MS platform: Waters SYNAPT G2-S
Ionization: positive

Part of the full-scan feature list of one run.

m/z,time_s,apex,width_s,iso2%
405.011,168,6.0e2,17,-
621.119,172,1.1e4,17,-
175.002,172,9.0e3,24,-
249.978,172,8.0e3,24,-
311.030,172,7.7e3,17,-
327.595,172,7.3e3,17,-
327.003,172,7.2e3,17,-
603.112,172,6.5e3,17,-
191.972,172,4.9e3,24,-
525.141,172,4.2e3,17,-
454.040,172,3.9e3,17,-
208.976,172,3.7e3,21,-
156.020,172,3.4e3,17,-
673.089,172,3.4e3,17,-
120.020,172,3.4e3,29,-
353.039,172,3.2e3,24,-
236.970,172,2.7e3,21,-
593.086,172,2.7e3,17,-
192.980,172,2.6e3,24,-
575.121,172,2.1e3,17,-
650.097,172,2.1e3,17,-
599.084,172,2.0e3,17,-
275.993,172,1.9e3,21,-
321.999,172,1.8e3,21,-
349.116,172,1.6e3,17,-
382.020,172,1.6e3,21,-
325.008,172,1.4e3,21,-
190.965,172,1.3e3,17,-
207.968,172,1.3e3,21,-
253.973,172,1.1e3,21,-
685.177,172,1.1e3,33,-
235.963,172,1.1e3,21,-
205.021,172,9.9e2,17,-
574.160,177,1.0e4,16,-
140.068,177,5.6e3,58,-
135.031,177,5.3e3,16,-
174.993,177,4.9e3,26,-
742.197,177,3.6e3,16,-
182.129,177,1.8e3,25,-
613.066,177,1.7e3,21,-
692.135,177,1.6e3,17,-
508.255,177,1.3e3,38,-
368.002,177,1.0e3,21,-
288.941,177,8.9e2,21,-
504.500,177,8.4e2,36,-
193.003,177,7.5e2,17,-
510.192,181,6.9e3,16,-
438.195,181,4.4e3,21,-
456.205,181,1.5e3,34,-
194.117,181,1.3e3,176,-
185.098,181,1.2e3,38,-
550.161,184,6.4e3,12,-
370.051,184,3.9e3,16,-
347.094,184,3.2e3,16,-
444.254,184,2.4e3,12,-
511.757,184,1.5e3,29,-
504.254,184,1.0e3,29,-
498.957,184,7.5e2,58,-
297.101,189,8.5e3,29,-
499.114,189,6.9e3,26,-
389.131,189,5.4e3,21,-
345.200,189,3.8e3,24,-
385.716,189,2.3e3,21,-
294.076,189,1.6e3,29,-
521.097,189,1.6e3,26,-
173.129,193,8.6e3,17,-
175.008,193,8.4e3,17,-
632.072,193,7.5e3,24,-
626.057,193,7.3e3,17,-
524.055,193,6.4e3,17,-
149.060,193,6.3e3,17,-
542.065,193,5.5e3,21,-
428.035,193,5.0e3,29,-
131.050,193,4.9e3,17,-
119.070,193,4.8e3,33,-
204.033,193,3.4e3,17,-
666.129,193,3.3e3,21,-
688.112,193,3.1e3,21,-
648.041,193,1.6e3,21,-
147.077,193,1.3e3,21,-
514.263,193,9.1e2,34,-
328.694,198,9.1e3,26,-
217.104,198,8.7e3,22,-
190.046,198,3.3e3,21,-
349.138,198,3.1e3,26,-
631.147,198,2.6e3,26,-
461.207,198,2.2e3,21,-
226.023,198,2.1e3,17,-
518.761,198,1.6e3,24,-
387.212,198,1.3e3,21,-
439.226,201,5.5e3,24,-
232.083,201,5.1e3,17,-
310.175,201,4.6e3,26,-
506.243,201,1.1e3,26,-
221.017,201,9.5e2,29,-
495.257,201,8.7e2,21,-
498.253,206,3.0e3,38,-
283.139,206,3.0e3,29,-
272.170,206,1.8e3,64,-
379.705,206,1.5e3,17,-
359.201,206,8.9e2,34,-
249.134,210,8.6e3,21,-
365.104,210,7.8e3,104,-
159.092,210,7.7e3,21,-
143.073,210,7.4e3,21,-
634.278,210,6.5e3,29,-
132.081,210,6.2e3,21,-
142.065,210,6.1e3,21,-
656.260,210,6.0e3,21,-
487.267,210,5.5e3,21,-
350.217,210,5.2e3,21,-
243.043,210,5.2e3,26,-
498.258,210,4.3e3,21,-
339.054,210,4.0e3,16,-
484.751,210,3.8e3,21,-
130.065,210,3.8e3,21,-
160.076,210,3.4e3,21,-
115.054,210,3.3e3,16,-
117.057,210,3.1e3,24,-
495.743,210,3.1e3,12,-
397.204,210,2.8e3,34,-
434.226,210,2.3e3,59,-
214.018,210,2.1e3,16,-
205.097,210,2.0e3,21,-
306.189,210,1.7e3,24,-
257.077,210,1.6e3,24,-
521.269,210,1.6e3,34,-
423.737,210,1.4e3,29,-
215.139,210,1.1e3,38,-
173.078,210,1.1e3,29,-
460.174,210,1.1e3,50,-
516.274,210,9.7e2,33,-
500.279,210,9.3e2,21,-
265.128,214,3.6e3,34,-
351.683,214,3.3e3,26,-
381.212,214,2.8e3,24,-
265.034,214,2.2e3,16,-
452.249,214,2.2e3,12,-
311.030,214,1.8e3,16,-
117.070,214,1.6e3,16,-
490.223,214,1.2e3,55,-
515.288,214,1.1e3,16,-
650.252,214,9.3e2,29,-
376.191,214,8.0e2,42,-
147.113,214,7.9e2,43,-
412.247,219,1.0e4,29,-
166.086,219,4.3e3,21,-
328.138,219,4.2e3,14,-
468.243,219,3.2e3,38,-
211.107,219,2.1e3,29,-
602.306,219,1.5e3,43,-
377.200,219,1.4e3,34,-
165.065,219,1.2e3,33,-
414.268,219,1.2e3,72,-
186.105,222,7.6e3,17,-
264.122,222,6.7e3,17,-
281.105,222,5.6e3,38,-
557.250,222,4.2e3,37,-
578.301,222,3.7e3,14,-
543.283,222,3.3e3,33,-
423.236,222,3.2e3,38,-
380.192,222,3.1e3,24,-
427.730,222,2.6e3,21,-
504.266,222,2.1e3,38,-
426.196,222,1.4e3,33,-
363.166,222,1.2e3,29,-
155.082,222,1.2e3,88,-
294.143,222,1.0e3,29,-
563.219,227,1.0e4,17,-
329.195,227,1.0e4,26,-
373.218,227,4.7e3,42,-
280.121,227,4.0e3,22,-
425.208,227,2.4e3,29,-
110.072,227,2.0e3,34,-
492.259,227,1.3e3,38,-
100.957,227,1.2e3,76,-
157.082,227,1.1e3,17,-
193.930,227,1.0e3,88,-
203.052,231,5.3e3,88,-
362.183,231,1.8e3,29,-
551.125,231,1.3e3,42,-
268.909,231,1.2e3,97,-
557.298,231,1.1e3,47,-
268.003,231,8.0e2,21,-
201.887,231,7.9e2,34,-
150.914,231,6.9e2,24,-
180.088,236,5.3e3,16,-
318.165,236,1.9e3,29,-
151.922,236,1.6e3,165,-
501.262,236,1.3e3,34,-
361.199,236,1.2e3,38,-
486.246,236,1.0e3,26,-
610.283,236,1.0e3,26,-
616.318,236,1.0e3,21,-
519.267,236,7.7e2,29,-
288.920,236,7.7e2,26,-
307.859,236,7.1e2,34,-
350.075,239,3.1e3,21,-
525.248,239,1.2e3,26,-
413.209,239,1.2e3,47,-
284.146,239,9.2e2,16,-
138.964,239,8.3e2,38,-
354.183,243,4.6e3,12,-
490.230,243,1.2e3,71,-
518.233,243,8.3e2,38,-
202.107,248,9.8e3,12,-
251.137,248,5.6e3,33,-
520.931,248,4.1e3,21,-
136.076,248,2.8e3,24,-
407.227,248,1.9e3,38,-
388.207,248,1.9e3,30,-
530.770,248,1.8e3,50,-
382.726,248,1.6e3,22,-
456.258,248,1.5e3,38,-
147.077,248,1.1e3,42,-
393.721,248,8.2e2,30,-
230.095,252,5.5e3,26,-
578.953,252,5.1e3,47,-
301.097,252,4.2e3,35,-
434.714,252,3.1e3,21,-
521.239,252,2.5e3,22,-
211.144,252,2.0e3,21,-
208.943,252,1.7e3,208,-
369.172,252,9.1e2,24,-
375.185,252,9.0e2,33,-
214.917,252,7.7e2,72,-
229.154,257,1.1e4,33,-
116.071,257,7.0e3,33,-
302.195,257,6.4e3,29,-
524.242,257,2.3e3,30,-
428.029,257,2.1e3,30,-
413.058,257,2.0e3,38,-
423.231,257,1.8e3,26,-
273.117,257,1.6e3,29,-
430.219,257,1.6e3,30,-
369.222,257,1.3e3,67,-
520.257,257,1.1e3,21,-
149.907,257,1.0e3,50,-
461.228,257,8.6e2,42,-
588.293,257,8.4e2,24,-
426.220,257,8.2e2,33,-
543.534,260,5.3e3,17,-
543.283,260,4.5e3,38,-
616.309,260,2.4e3,35,-
383.228,260,1.3e3,42,-
839.071,265,1.1e4,38,24
130.066,265,9.5e3,12,-
243.043,265,8.7e3,16,-
160.075,265,8.6e3,12,-
117.071,265,3.6e3,12,-
846.089,265,3.4e3,47,-
424.738,265,3.2e3,42,-
842.083,265,2.6e3,33,-
472.237,265,1.8e3,26,-
288.202,265,1.2e3,68,-
353.184,269,2.4e3,33,-
330.201,269,2.2e3,26,-
823.608,269,1.4e3,30,-
588.032,269,1.1e3,30,-
349.138,273,8.4e3,16,-
724.098,273,7.9e3,16,-
461.081,273,5.7e3,42,-
420.039,273,3.6e3,52,-
477.045,273,2.9e3,42,-
229.096,273,2.6e3,16,-
245.058,273,2.6e3,30,-
341.120,273,2.3e3,68,-
373.202,273,2.0e3,21,-
835.097,273,9.8e2,30,-
412.557,278,3.0e3,52,-
315.107,278,2.5e3,33,-
493.018,278,2.4e3,47,-
355.186,278,1.7e3,54,-
812.617,278,1.6e3,26,-
439.516,278,1.4e3,52,-
285.097,278,1.3e3,30,-
447.502,278,9.9e2,33,-
457.110,281,7.0e3,33,-
639.200,281,6.5e3,17,-
626.337,281,5.7e3,14,-
572.769,281,5.4e3,21,-
805.399,281,5.3e3,22,-
468.249,281,5.2e3,21,-
271.116,281,4.5e3,17,-
434.717,281,3.8e3,47,-
478.783,281,3.5e3,17,-
564.298,281,2.5e3,22,-
413.264,281,1.6e3,123,-
553.273,281,1.4e3,30,-
598.302,281,1.2e3,30,-
689.052,281,9.4e2,47,-
579.284,286,5.7e3,22,-
520.934,286,4.8e3,26,-
479.091,286,3.8e3,30,-
359.131,286,2.3e3,33,-
665.801,286,1.8e3,30,-
611.325,286,1.6e3,30,-
496.247,286,1.5e3,25,-
490.226,290,3.2e3,17,-
633.298,290,2.1e3,47,-
235.060,290,1.9e3,33,-
639.320,290,1.5e3,26,-
632.801,290,1.5e3,25,-
510.940,295,4.6e3,17,-
567.263,295,1.5e3,30,-
665.323,295,1.0e3,33,-
116.071,299,9.1e3,21,-
633.310,299,3.2e3,35,-
610.823,299,3.1e3,21,-
273.118,299,2.9e3,21,-
595.314,299,2.2e3,25,-
601.329,299,2.0e3,26,-
445.229,299,2.0e3,42,-
644.307,299,1.7e3,33,-
519.247,299,1.7e3,33,-
409.204,299,1.1e3,25,-
501.269,299,1.1e3,46,-
464.774,302,9.5e3,16,-
687.266,302,8.7e3,12,-
637.329,302,7.7e3,21,-
451.232,302,3.7e3,46,-
666.301,302,2.4e3,21,-
668.295,302,2.3e3,38,-
466.230,302,2.2e3,56,-
454.229,302,2.1e3,38,-
476.246,302,1.6e3,65,-
573.284,302,1.6e3,35,-
594.289,302,1.5e3,60,-
629.320,302,1.5e3,21,-
422.100,302,1.3e3,38,-
147.077,302,1.2e3,60,-
519.112,307,8.0e3,56,-
472.267,307,7.2e3,17,-
475.124,307,6.5e3,63,-
646.326,307,3.9e3,38,-
391.204,307,3.2e3,30,-
668.309,307,2.8e3,47,-
510.258,307,2.2e3,63,-
436.741,307,2.2e3,22,-
453.142,307,2.1e3,63,-
355.185,307,2.0e3,17,-
275.069,307,2.0e3,56,-
408.234,307,1.7e3,30,-
654.303,307,1.0e3,35,-
279.092,311,9.1e3,516,-
508.103,311,9.0e3,33,-
664.266,311,4.4e3,14,-
650.297,311,3.3e3,35,-
619.102,311,2.5e3,42,-
519.091,311,2.3e3,42,-
524.071,311,2.2e3,37,-
668.327,311,1.9e3,25,-
218.076,311,1.8e3,30,-
523.570,311,1.7e3,17,-
189.032,311,1.6e3,59,-
530.085,311,1.5e3,17,-
508.269,311,1.3e3,86,-
612.262,311,1.3e3,42,-
428.035,316,7.5e3,39,-
566.191,316,3.8e3,30,-
516.087,316,3.3e3,30,-
350.100,316,2.0e3,60,-
523.249,316,1.6e3,81,-
666.319,316,1.4e3,30,-
714.336,316,1.1e3,26,-
204.060,320,6.5e3,14,-
526.272,320,3.3e3,35,-
597.291,320,2.3e3,42,-
525.266,320,2.3e3,46,-
720.331,320,2.2e3,39,-
661.310,320,2.1e3,26,-
600.274,320,1.8e3,30,-
550.285,320,1.7e3,35,-
225.110,320,1.5e3,42,-
660.292,320,1.3e3,33,-
671.779,320,1.3e3,21,-
658.834,325,1.1e4,25,-
622.823,325,9.7e3,16,-
829.092,325,8.7e3,39,-
381.210,325,4.1e3,21,-
529.264,325,2.9e3,21,-
560.277,325,2.7e3,26,-
609.285,325,2.6e3,35,-
129.102,325,2.4e3,228,-
446.234,325,2.4e3,77,-
593.291,325,2.3e3,39,-
536.268,325,2.3e3,89,-
383.227,325,2.0e3,44,-
663.333,325,2.0e3,33,-
651.318,325,2.0e3,46,-
662.331,325,1.8e3,21,-
688.345,325,1.8e3,47,-
517.262,325,1.7e3,105,-
545.270,325,1.7e3,51,-
613.157,325,1.7e3,34,-
488.249,325,1.6e3,68,-
660.333,325,1.5e3,60,-
194.117,325,1.4e3,93,-
480.240,328,3.9e3,30,-
343.135,328,3.7e3,21,-
